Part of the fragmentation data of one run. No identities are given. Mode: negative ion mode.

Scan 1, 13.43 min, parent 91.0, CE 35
++++ [over 70%]:
87.7
+++ [30 to 70%]:
52.2, 55.8, 62.2, 63.3, 66.5, 79.0, 81.1, 87.7

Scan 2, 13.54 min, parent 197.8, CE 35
++++ [over 70%]:
162.8, 197.8
+++ [30 to 70%]:
160.8
+ [up to 10%]:
87.7, 87.7, 158.8, 196.1

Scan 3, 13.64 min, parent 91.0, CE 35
++++ [over 70%]:
87.7
+++ [30 to 70%]:
50.2, 61.9, 65.4, 69.6, 70.6, 79.1, 81.0, 87.7, 88.4

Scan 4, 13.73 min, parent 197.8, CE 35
++++ [over 70%]:
162.8, 197.8
+++ [30 to 70%]:
160.8
+ [up to 10%]:
87.7

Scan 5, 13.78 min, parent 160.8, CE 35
++++ [over 70%]:
160.8
+++ [30 to 70%]:
87.7, 87.7
++ [10 to 30%]:
67.5, 69.6, 76.2, 110.2, 110.4, 122.4, 150.6

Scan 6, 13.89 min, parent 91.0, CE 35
++++ [over 70%]:
87.7
+++ [30 to 70%]:
54.0, 55.0, 59.7, 70.5, 70.6, 81.1, 87.7
++ [10 to 30%]:
51.0, 70.3

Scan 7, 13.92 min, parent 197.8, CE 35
++++ [over 70%]:
162.8, 197.8
+++ [30 to 70%]:
160.8

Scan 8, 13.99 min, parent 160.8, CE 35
++++ [over 70%]:
160.8
++ [10 to 30%]:
87.7
+ [up to 10%]:
93.6, 110.0, 110.3, 110.5, 131.1, 131.5, 155.6, 158.5

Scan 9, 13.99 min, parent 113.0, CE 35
++++ [over 70%]:
69.0
+ [up to 10%]:
87.7, 87.7, 113.0

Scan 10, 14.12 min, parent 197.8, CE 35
++++ [over 70%]:
162.8
+++ [30 to 70%]:
160.8, 197.8

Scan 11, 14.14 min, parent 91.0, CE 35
++++ [over 70%]:
87.7
+++ [30 to 70%]:
51.0, 53.5, 62.1, 62.4, 62.6, 66.3, 83.5, 87.7, 87.7

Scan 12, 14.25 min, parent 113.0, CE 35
++++ [over 70%]:
69.0
+ [up to 10%]:
113.0

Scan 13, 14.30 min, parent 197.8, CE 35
++++ [over 70%]:
162.8, 197.8
+++ [30 to 70%]:
160.8

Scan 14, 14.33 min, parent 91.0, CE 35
++++ [over 70%]:
79.5, 87.7, 87.7
+++ [30 to 70%]:
60.1, 62.2, 66.2, 66.6, 71.7, 75.4, 78.0

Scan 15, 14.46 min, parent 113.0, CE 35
++++ [over 70%]:
69.0
+ [up to 10%]:
113.0

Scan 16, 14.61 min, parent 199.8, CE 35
++++ [over 70%]:
162.8, 164.8, 199.8

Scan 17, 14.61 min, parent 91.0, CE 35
++++ [over 70%]:
87.7
+++ [30 to 70%]:
50.1, 51.0, 52.1, 59.9, 71.6, 72.7, 80.7, 87.7, 87.7

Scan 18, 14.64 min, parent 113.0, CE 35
++++ [over 70%]:
69.0
+ [up to 10%]:
113.0

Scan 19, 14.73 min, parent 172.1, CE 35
++++ [over 70%]:
172.1
+++ [30 to 70%]:
156.1
+ [up to 10%]:
157.1

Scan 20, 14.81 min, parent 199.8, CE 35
++++ [over 70%]:
162.8, 164.8, 199.8
+ [up to 10%]:
200.1

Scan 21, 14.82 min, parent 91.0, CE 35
++++ [over 70%]:
62.1, 87.7, 87.7
+++ [30 to 70%]:
62.1, 62.1, 64.5, 66.9, 70.6, 74.2, 81.1

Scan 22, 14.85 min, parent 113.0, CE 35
++++ [over 70%]:
69.0
+ [up to 10%]:
113.0

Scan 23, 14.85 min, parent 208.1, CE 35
++++ [over 70%]:
172.1
++ [10 to 30%]:
156.1
+ [up to 10%]:
173.1

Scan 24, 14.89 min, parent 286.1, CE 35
++++ [over 70%]:
113.0
+++ [30 to 70%]:
69.0
+ [up to 10%]:
87.7

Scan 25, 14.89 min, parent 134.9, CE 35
++++ [over 70%]:
134.9, 134.9
+ [up to 10%]:
55.0, 64.4, 87.7, 91.9, 94.0, 99.9, 116.5, 117.0

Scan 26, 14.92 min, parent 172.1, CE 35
++++ [over 70%]:
172.1
+++ [30 to 70%]:
156.1
+ [up to 10%]:
157.1

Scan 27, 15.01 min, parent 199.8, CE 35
++++ [over 70%]:
162.8, 164.8, 199.8
+ [up to 10%]:
200.1

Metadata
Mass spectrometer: Thermo Q Exactive Orbitrap
Sample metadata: run type: blank
Project: Metabolomic analysis of Axon Regeneration in Xenopus laevis Retina
